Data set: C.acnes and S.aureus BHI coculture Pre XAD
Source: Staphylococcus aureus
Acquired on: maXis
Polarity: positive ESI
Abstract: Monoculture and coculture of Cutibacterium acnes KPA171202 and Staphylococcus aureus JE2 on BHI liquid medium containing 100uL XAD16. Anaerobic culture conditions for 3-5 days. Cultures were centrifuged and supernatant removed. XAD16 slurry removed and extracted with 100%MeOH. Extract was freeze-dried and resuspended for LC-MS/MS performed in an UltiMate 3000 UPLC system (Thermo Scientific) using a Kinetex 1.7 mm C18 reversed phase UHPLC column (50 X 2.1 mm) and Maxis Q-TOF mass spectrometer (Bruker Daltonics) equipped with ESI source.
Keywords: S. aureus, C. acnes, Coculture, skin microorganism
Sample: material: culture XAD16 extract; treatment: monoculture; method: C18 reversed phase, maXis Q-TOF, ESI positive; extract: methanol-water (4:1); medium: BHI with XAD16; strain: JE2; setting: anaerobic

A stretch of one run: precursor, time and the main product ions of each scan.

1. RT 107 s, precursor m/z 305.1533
BIG PEAKS, above 25% of base peak: 227.1135 244.1406
MID-SIZE PEAKS, 5-25%: 136.0755 209.1032 185.0894 245.1438 228.1155 203.1026 137.0748
SMALL PEAKS, below 5%: 229.1161 275.1517 187.1052 129.1001 202.1187 115.0893 110.0723 119.0481 173.1281 150.0585 214.1261 166.0929 138.0679 116.0294 116.0742 139.0716 134.0430

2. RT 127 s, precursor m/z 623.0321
BIG PEAKS, above 25% of base peak: 540.0084 623.0342 477.9899 558.0197
MID-SIZE PEAKS, 5-25%: 393.9720 455.9892 475.9951 413.9775 541.0096 331.9553 415.9746 289.9432 351.9619 457.9834 478.9911
SMALL PEAKS, below 5%: 559.0165 395.9649 353.9586 125.9920

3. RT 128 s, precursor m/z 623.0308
BIG PEAKS, above 25% of base peak: 540.0035 623.0284 477.9874 558.0167
MID-SIZE PEAKS, 5-25%: 475.9935 393.9709 455.9874 413.9770 331.9535 415.9718 541.0056 351.9600 289.9444 457.9795
SMALL PEAKS, below 5%: 559.0146 395.9661 353.9555 373.9618 478.9860 287.9499 291.9424 290.9260 333.9498 391.9721

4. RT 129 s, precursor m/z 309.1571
BIG PEAKS, above 25% of base peak: 155.0808 195.1124
MID-SIZE PEAKS, 5-25%: 156.0831
SMALL PEAKS, below 5%: 127.0846 167.1162 129.1007 196.1153 176.0881 166.0991 138.0536 165.0103 247.0538

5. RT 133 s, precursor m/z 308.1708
BIG PEAKS, above 25% of base peak: 195.1113 167.1188 308.1705
MID-SIZE PEAKS, 5-25%: 155.0804 196.1140 125.0691 127.0860
SMALL PEAKS, below 5%: 120.0816 159.0789 259.1258 168.1227 156.0831 219.1493 136.0778 166.0986 114.0534 130.0873 193.0069 144.0770 151.0938 98.0677 111.0461 115.0605 236.8830 238.1867 194.1346 113.0728 223.0420

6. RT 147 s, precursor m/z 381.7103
BIG PEAKS, above 25% of base peak: 136.0759 215.1366 239.1458
MID-SIZE PEAKS, 5-25%: 240.1292 239.1075 129.1066 101.0728 137.0773 181.0981 343.2349 146.0995 147.0404 181.0489 240.0940 202.0878 216.1537 351.1703 368.1933 119.0527 257.1588 292.1495 247.0994 165.1365 289.2021 235.1651 180.0682 242.1277
SMALL PEAKS, below 5%: 244.1284

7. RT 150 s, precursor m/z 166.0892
BIG PEAKS, above 25% of base peak: 120.0809 103.0551
MID-SIZE PEAKS, 5-25%: 121.0854 104.0562 124.0825
SMALL PEAKS, below 5%: 118.0489 139.0697 121.0193 104.0803 109.0126

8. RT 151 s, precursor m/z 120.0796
BIG PEAKS, above 25% of base peak: 103.0579 120.0815
MID-SIZE PEAKS, 5-25%: 104.0565 118.0947 102.0559 103.0997 103.0351 102.0294

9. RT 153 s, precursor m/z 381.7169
BIG PEAKS, above 25% of base peak: 136.0743 215.1381 129.0989 240.1350 239.1507
MID-SIZE PEAKS, 5-25%: 181.0998 216.1421 292.1239 119.0453 240.1021 257.1234 129.0657 147.0448 239.1180 120.0819 367.2073 137.0773 169.0941 257.1669 128.0899 351.1697 197.0934 167.0959 343.2369
SMALL PEAKS, below 5%: 196.1143 368.1824 136.1191 136.0212

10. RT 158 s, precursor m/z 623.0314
BIG PEAKS, above 25% of base peak: 540.0038 623.0317 477.9890 558.0154
MID-SIZE PEAKS, 5-25%: 393.9694 475.9910 455.9866 413.9754 415.9703 541.0084 331.9541 351.9572 478.9863 457.9813 289.9442
SMALL PEAKS, below 5%: 353.9547 373.9616 290.9249

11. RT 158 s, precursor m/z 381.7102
BIG PEAKS, above 25% of base peak: 136.0751 215.1386 129.1016
MID-SIZE PEAKS, 5-25%: 240.1337 239.1482 202.0851 181.0970 137.0816 147.0445 343.2368 130.1081 283.1263 156.0755 166.0845 101.0745 130.0671 120.0802 157.1055 240.0991 292.1367 244.1675 223.0716 363.1827 148.0487 187.1084 306.0918 239.1152 250.1319

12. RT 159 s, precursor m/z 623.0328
BIG PEAKS, above 25% of base peak: 540.0032 623.0302 477.9878 558.0155
MID-SIZE PEAKS, 5-25%: 475.9931 393.9688 455.9844 415.9704 413.9741 331.9511 541.0053 351.9568 457.9791 289.9403
SMALL PEAKS, below 5%: 353.9558 373.9629 478.9823 559.0195 287.9456 309.9504 349.9625 395.9621 311.9463 352.9427 269.9345 291.9374

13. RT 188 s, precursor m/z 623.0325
BIG PEAKS, above 25% of base peak: 540.0059 623.0324 477.9892 558.0157
MID-SIZE PEAKS, 5-25%: 475.9932 393.9698 413.9761 455.9880 415.9716 541.0095 331.9529 351.9596 289.9412 457.9825
SMALL PEAKS, below 5%: 478.9873 290.9265 287.9479 395.9653 333.9484 291.9382 329.9582 373.9644 353.9548 559.0177

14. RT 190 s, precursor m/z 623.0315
BIG PEAKS, above 25% of base peak: 623.0316 540.0062 477.9893 558.0164
MID-SIZE PEAKS, 5-25%: 393.9713 455.9873 475.9933 413.9762 415.9723 541.0073 331.9542 351.9580 457.9832 289.9437 353.9541 287.9488
SMALL PEAKS, below 5%: 478.9781 559.0196 269.9382 333.9485 395.9674 373.9648

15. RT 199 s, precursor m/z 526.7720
BIG PEAKS, above 25% of base peak: 203.1040
MID-SIZE PEAKS, 5-25%: 223.1541 110.0730 341.2240 361.1956 251.1544 379.2088 243.1490 224.1577 178.1302 242.1476 187.1041 344.1646
SMALL PEAKS, below 5%: 362.2059 244.1635 240.1362 197.1250 465.7396 503.2249 207.1514 318.1319 250.1172 270.1938 185.0775 129.1008 204.1055 484.2060 464.1415

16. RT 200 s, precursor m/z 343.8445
BIG PEAKS, above 25% of base peak: 110.0713 244.1655 129.1036 155.0831
MID-SIZE PEAKS, 5-25%: 217.1356 266.1588 147.1130 130.0863 120.0818 127.0876 248.1500 240.1273 341.1800 226.1526 313.1911 209.1269 181.0957 218.1409 245.1257 111.0951 184.1470 213.0885 111.0694 197.0951 130.1067 342.1646
SMALL PEAKS, below 5%: 183.1484 231.1276

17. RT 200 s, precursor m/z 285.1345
BIG PEAKS, above 25% of base peak: 110.0715 212.1191 285.1338 120.0791
MID-SIZE PEAKS, 5-25%: 257.1417 268.1056 166.0584 213.1209 267.1263 111.0703 130.0649 224.1176 258.1391 103.0520
SMALL PEAKS, below 5%: 129.1020 240.1117 133.0632 167.0703 187.0879 269.1138 175.1175 121.0898 195.0954 130.0841 175.0885 231.0930 211.1180 132.0834

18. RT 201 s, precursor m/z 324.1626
BIG PEAKS, above 25% of base peak: 272.1367
MID-SIZE PEAKS, 5-25%: 273.1378 183.1477 213.0890 200.1511 231.1258 229.1577 110.0730 271.1476
SMALL PEAKS, below 5%: 183.1198 178.0887 156.0771 157.1070 254.1256 195.0755 255.1129 289.1610 112.0845 114.1024 115.0880 311.1813 210.0874 244.1423 174.1374 245.1461 266.1902

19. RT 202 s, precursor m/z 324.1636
BIG PEAKS, above 25% of base peak: 272.1360
MID-SIZE PEAKS, 5-25%: 273.1390 213.0869 183.1489 229.1525 200.1508 255.1125 227.1141
SMALL PEAKS, below 5%: 112.0886 271.1527 254.1258 195.0816 210.0902 199.0699 231.1239 183.1209 244.1371 110.0711 178.0913 120.0800

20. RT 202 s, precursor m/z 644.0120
BIG PEAKS, above 25% of base peak: 583.3156 644.0137 244.1367
MID-SIZE PEAKS, 5-25%: 255.1105 470.2262 229.1528 112.0865 566.3077 452.2282 556.3071 183.1524 183.1211 584.3112 266.1519 380.9984 483.2724 157.1117 156.0785 272.1341 632.2980 446.4610 255.1470 581.1094 287.2087 453.2029 211.1147 132.1052 630.2986

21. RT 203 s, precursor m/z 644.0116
BIG PEAKS, above 25% of base peak: 583.3163
MID-SIZE PEAKS, 5-25%: 244.1407 566.2977 272.1388 644.0034 227.1110 255.1118 355.1703 556.2986 229.1564 470.2438 338.1505 268.1278 584.3232 453.2115 129.1082 231.1193 512.2917 630.3123
SMALL PEAKS, below 5%: 534.2547 442.2523 130.0715 124.0451 548.2910 398.2155 527.2678 171.1134 244.0932

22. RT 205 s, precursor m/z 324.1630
BIG PEAKS, above 25% of base peak: 272.1357
MID-SIZE PEAKS, 5-25%: 273.1378 213.0864 200.1506 229.1557 255.1077 183.1496
SMALL PEAKS, below 5%: 178.0901 271.1532 183.1234 210.0894 227.1159 112.0874 244.1402 254.1257 174.1334 212.1037 195.0761 269.1628

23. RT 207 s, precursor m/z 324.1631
BIG PEAKS, above 25% of base peak: 272.1348
MID-SIZE PEAKS, 5-25%: 273.1379 200.1494 229.1531 213.0875 255.1078 271.1523 210.0889 183.1487 112.0869
SMALL PEAKS, below 5%: 178.0890 254.1272 183.1219 245.1507 199.0719 195.0778 212.1035 227.1156 174.1332 230.1566 157.1077 182.0457

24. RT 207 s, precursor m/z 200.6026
BIG PEAKS, above 25% of base peak: 120.0821 110.0729 103.0538
MID-SIZE PEAKS, 5-25%: 162.1029 146.9627 121.0824
SMALL PEAKS, below 5%: 163.1055 166.0598 95.0626 153.9567 156.0789 161.0937 159.0905 135.9489 119.0720 107.9494 166.0931 144.0850 97.0792 175.1295 111.0706 115.0859 192.9223 156.1818 114.9747 168.1268 147.9737 173.1533

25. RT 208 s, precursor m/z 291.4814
BIG PEAKS, above 25% of base peak: 110.0721 227.1134 129.1016 143.0818
MID-SIZE PEAKS, 5-25%: 209.1039 120.0813 181.1077 104.0543 191.0875 228.1140 176.1197 156.0770 240.1352 136.0775 234.1214 272.1696 112.0882 166.0624 213.1240 187.0749 195.1124
SMALL PEAKS, below 5%: 111.0769 143.1169 178.1319 167.0844 197.1041 221.1405 158.0936

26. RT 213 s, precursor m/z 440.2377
BIG PEAKS, above 25% of base peak: 155.0809 127.0860
MID-SIZE PEAKS, 5-25%: 171.0766 183.1482 425.2119 250.1542 143.0814 169.1325 227.1029 197.1259 240.1692 325.1863 312.1650 255.1445 156.0835 326.1684 268.1645 212.1021 244.1269 129.1030 175.1187 211.1435 230.1108 272.1692 329.1894 212.1398 209.0956
SMALL PEAKS, below 5%: 426.2126

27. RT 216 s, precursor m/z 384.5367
BIG PEAKS, above 25% of base peak: 266.1248 110.0713 363.1774 217.1182 259.1354 235.1188 155.0927 249.0981
MID-SIZE PEAKS, 5-25%: 296.1598 183.1489 315.1522 101.0717 199.1076 207.1242 237.1257 345.1655 314.1718 267.1282 248.1139 208.1078 364.1798 346.1537 252.1449 363.6797 181.0981 251.1266 213.1237 301.1546

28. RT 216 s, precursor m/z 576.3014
BIG PEAKS, above 25% of base peak: 314.1700 217.1180
MID-SIZE PEAKS, 5-25%: 363.1766 266.1242 315.1729 235.1185 573.3123 500.2352 419.7173 576.2999 405.7193 110.0714 155.0916 249.0985 218.1217
SMALL PEAKS, below 5%: 195.1124 364.1798 574.3160 391.1722 339.2008 545.3201 183.1492 259.1349 517.2601 316.1769 420.2195 476.2616 296.1598

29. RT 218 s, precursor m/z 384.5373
BIG PEAKS, above 25% of base peak: 266.1248 110.0719 363.1756 259.1350 217.1176 155.0929 235.1188 249.0986 315.1513
MID-SIZE PEAKS, 5-25%: 183.1487 296.1600 101.0714 207.1245 237.1251 199.1068 267.1276 301.1549 314.1705 345.1653 209.0921 364.1793 363.6780 252.1453 208.1072 166.0600 346.1522 181.0978 251.1264

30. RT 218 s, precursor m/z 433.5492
BIG PEAKS, above 25% of base peak: 388.1696 217.1182 413.1604 310.1424 285.1023 388.6702 332.6534 221.1040 314.1715 296.1602
MID-SIZE PEAKS, 5-25%: 183.1495 349.1630 363.1785 235.1197 374.1719 110.0721 278.1430 324.1414 199.1088 356.1707 266.1255 101.0718 333.1544 389.1711 416.2240 391.1734 207.1248 414.1634

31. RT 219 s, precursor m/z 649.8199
BIG PEAKS, above 25% of base peak: 314.1716 217.1188
MID-SIZE PEAKS, 5-25%: 315.1740 413.1611 649.8157 647.3298 388.1699 285.1015 646.3325 573.3174 363.1772
SMALL PEAKS, below 5%: 493.2344 647.2767 221.1044 388.6717 436.6986 218.1225 235.1194 183.1488 349.1625 479.2411 493.7401 195.1140 266.1251 479.7419 296.1593 316.1775

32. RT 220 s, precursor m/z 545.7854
BIG PEAKS, above 25% of base peak: 203.1023 260.1241 155.0816
MID-SIZE PEAKS, 5-25%: 242.1129 127.0862 373.1712 366.6954 545.7885 204.1053 311.1820 261.1265 465.2582 169.1321 367.1951
SMALL PEAKS, below 5%: 368.2046 456.2450 402.2302 374.1738 444.7376 156.0844 243.1015 171.0760 185.0917 318.1675 436.2537 375.1514 233.1316 416.2277

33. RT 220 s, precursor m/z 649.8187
BIG PEAKS, above 25% of base peak: 314.1708 217.1180
MID-SIZE PEAKS, 5-25%: 315.1747 413.1628 285.1033 649.8187 363.1764 647.3331
SMALL PEAKS, below 5%: 446.1891 573.3108 388.1667 647.2728 493.2354 221.1014 646.3278 258.1125 235.1196 155.0825 349.1579 266.1270 218.1222 391.1747 388.6725 541.7666 648.3043 129.0995 296.1584

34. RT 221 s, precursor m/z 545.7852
BIG PEAKS, above 25% of base peak: 203.1024 260.1233 155.0813
MID-SIZE PEAKS, 5-25%: 242.1137 373.1707 127.0861 204.1043 261.1266 366.6924 311.1819 545.7832 171.0750 368.2072
SMALL PEAKS, below 5%: 185.0918 456.2476 374.1759 268.1307 156.0827 243.0997 169.1343 367.1924 402.2309 244.1278 465.2532 254.1502 436.2520 493.2741 416.2239

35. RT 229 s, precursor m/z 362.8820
BIG PEAKS, above 25% of base peak: 129.1014 227.1021 244.1633 199.1807 110.0711 136.0779 157.1344 199.1097 115.0874 141.1017 268.1759 175.1200 120.0796 185.1285 169.0966 226.1185 157.1086 156.0790 181.0989
MID-SIZE PEAKS, 5-25%: 185.0990 272.1360 226.1552 130.0691 328.1659 182.0914 166.0942 147.1146 112.0845

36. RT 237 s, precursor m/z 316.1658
BIG PEAKS, above 25% of base peak: 272.1348
MID-SIZE PEAKS, 5-25%: 273.1376 200.1503 213.0871 229.1539 255.1088 183.1241 227.1137
SMALL PEAKS, below 5%: 102.0920 112.0876 195.0764 157.1088

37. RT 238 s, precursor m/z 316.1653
BIG PEAKS, above 25% of base peak: 272.1353
MID-SIZE PEAKS, 5-25%: 273.1379 200.1505 213.0873 255.1091 229.1545 183.1239 227.1140 102.0917
SMALL PEAKS, below 5%: 112.0873 195.0763 157.1083 104.0535 123.1169

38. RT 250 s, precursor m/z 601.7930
BIG PEAKS, above 25% of base peak: 373.1724 203.1024 599.3300
MID-SIZE PEAKS, 5-25%: 260.1240 374.1757 171.0762 244.1286 204.1061 261.1237 547.2622 355.1586 489.2362 245.1153 155.0805 326.1729 143.0821
SMALL PEAKS, below 5%: 519.2678 242.1148 288.1552 472.2370 197.1285 227.1020 268.1305 360.1908 314.1716 375.1743 129.1029 226.1167

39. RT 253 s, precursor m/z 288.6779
BIG PEAKS, above 25% of base peak: 223.1557 110.0718 251.1506 116.0710 178.1347
MID-SIZE PEAKS, 5-25%: 224.1593 252.1536 206.1292 138.0662
SMALL PEAKS, below 5%: 183.1481 179.1370 234.1234 211.1435 166.0618 129.1041 111.0756 155.0927 269.1608 117.0770 188.0721 120.0808 181.1090 253.1615 287.1701 159.0922

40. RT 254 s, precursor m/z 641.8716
BIG PEAKS, above 25% of base peak: 244.1285
MID-SIZE PEAKS, 5-25%: 245.1305 147.0762 329.1811 472.2383 173.1278 227.1032 201.1235
SMALL PEAKS, below 5%: 226.1184 440.2453 314.1691 375.1862 355.1598

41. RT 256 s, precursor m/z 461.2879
BIG PEAKS, above 25% of base peak: 223.1549 110.0724 251.1490 178.1342
MID-SIZE PEAKS, 5-25%: 224.1583 183.1488 206.1284 252.1520 211.1440
SMALL PEAKS, below 5%: 138.0656 330.1920 179.1378 234.1249 461.2851 120.0803 348.1997 136.0779 111.0750 129.1038

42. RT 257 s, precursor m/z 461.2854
BIG PEAKS, above 25% of base peak: 223.1553 110.0719 251.1503 178.1344
MID-SIZE PEAKS, 5-25%: 224.1584 206.1285 183.1491 252.1518 211.1444 330.1940 138.0669
SMALL PEAKS, below 5%: 179.1370 111.0745 234.1247 233.1383 461.2858 348.2016 166.0625 433.2885 291.2179

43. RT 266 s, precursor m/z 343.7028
BIG PEAKS, above 25% of base peak: 214.1296 229.1538 197.1031 169.1085 311.1818
MID-SIZE PEAKS, 5-25%: 186.1344 157.1084 112.0874 217.1330 183.1488 155.0820 215.1338 142.0981 230.1568 310.1982 120.0812 294.1554 127.0874 274.1543 154.0977
SMALL PEAKS, below 5%: 140.0818 243.1330 312.1848 198.1063 295.1862 199.1789 115.0879 185.1637

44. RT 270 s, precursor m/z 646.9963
BIG PEAKS, above 25% of base peak: 447.2209 428.2122 230.1122 343.1960 331.1597 448.2236 323.1697 183.1484
MID-SIZE PEAKS, 5-25%: 211.1434 429.2135 226.1180 302.1695 644.3322 120.0807 645.3359 266.1249 212.1390 363.1761 244.1288 628.2919 195.1127 419.7170 616.8315 229.1539 395.2256 284.1404 340.1318 155.0819

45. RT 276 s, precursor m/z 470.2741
BIG PEAKS, above 25% of base peak: 229.1543
MID-SIZE PEAKS, 5-25%: 245.1281 410.2511 155.0808 228.1012 230.1571 342.2035 467.2721 172.1113 127.0863 183.1479 439.2780
SMALL PEAKS, below 5%: 393.2235 382.2537 427.2791 254.1520 188.0697 240.1571 390.7305 411.2527 197.1029 226.1554 468.2758 336.2033 257.1300 132.0808 217.1315 313.6907

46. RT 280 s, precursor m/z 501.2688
BIG PEAKS, above 25% of base peak: 229.1536 215.1382 136.0757 169.1333 292.1279 197.1281
MID-SIZE PEAKS, 5-25%: 272.1606 155.0807 181.0963 230.1130 249.1594 127.0859 421.1714 183.1493 216.1410 258.1095 226.1197 275.1010 468.2423 198.1280 226.1535 310.2117
SMALL PEAKS, below 5%: 254.1480 213.0855 227.1026 170.1373 280.1646 268.1635

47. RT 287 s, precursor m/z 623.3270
BIG PEAKS, above 25% of base peak: 217.1331 245.1281 263.1385 360.1904 235.1435
MID-SIZE PEAKS, 5-25%: 136.0754 218.1362 246.1314 116.0704 361.1932 264.1418 540.0054 261.1235
SMALL PEAKS, below 5%: 120.0807 523.2535 236.1468 233.1280 408.1903 558.0157 477.9879

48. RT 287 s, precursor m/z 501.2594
BIG PEAKS, above 25% of base peak: 230.1133 213.0866
MID-SIZE PEAKS, 5-25%: 337.2222 183.1487 155.0816 233.1290 261.1236 365.2177 252.1329 231.1147 245.1272 133.0605 136.0750 217.1330 408.1927 173.1275 301.1920 240.1697 338.2258
SMALL PEAKS, below 5%: 120.0801 229.1551 215.1382 399.2009 329.1851 476.2531 204.1378 269.1614 484.2871

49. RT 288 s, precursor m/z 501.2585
BIG PEAKS, above 25% of base peak: 230.1129 337.2220
MID-SIZE PEAKS, 5-25%: 213.0866 183.1487 155.0814 261.1234 233.1285 252.1329 365.2169 245.1278 229.1527 217.1333 231.1151 136.0750 301.1909 240.1683 173.1273 120.0798 133.0600 408.1896 338.2240
SMALL PEAKS, below 5%: 399.2025 204.1354 329.1826 211.1422 387.2016 476.2531 484.2913

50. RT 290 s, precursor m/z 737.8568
BIG PEAKS, above 25% of base peak: 213.1224
MID-SIZE PEAKS, 5-25%: 229.1534 214.1254 330.2005 541.2955 212.1023 183.1481 217.0813 211.1424 534.2173 288.1182 200.1385
SMALL PEAKS, below 5%: 312.1903 228.1346 440.2480 638.3496 394.2445 542.3000 331.2037 244.1301 647.3019 308.1956 619.2733 215.1320 116.0702 325.1870 601.2626 197.1265

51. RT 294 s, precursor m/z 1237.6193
BIG PEAKS, above 25% of base peak: 1100.5699 1101.5731 1102.5782
MID-SIZE PEAKS, 5-25%: 594.3198 934.4091 440.2482 1106.5590 935.4101 1107.5541 595.3256 838.4458 1103.5728
SMALL PEAKS, below 5%: 1025.5580 871.4630 731.3629 229.1560 755.3939 839.4354 936.4118 441.2495 428.2092 821.3318 213.1214 872.4694 1108.5524 553.3319 261.1239 1026.5548
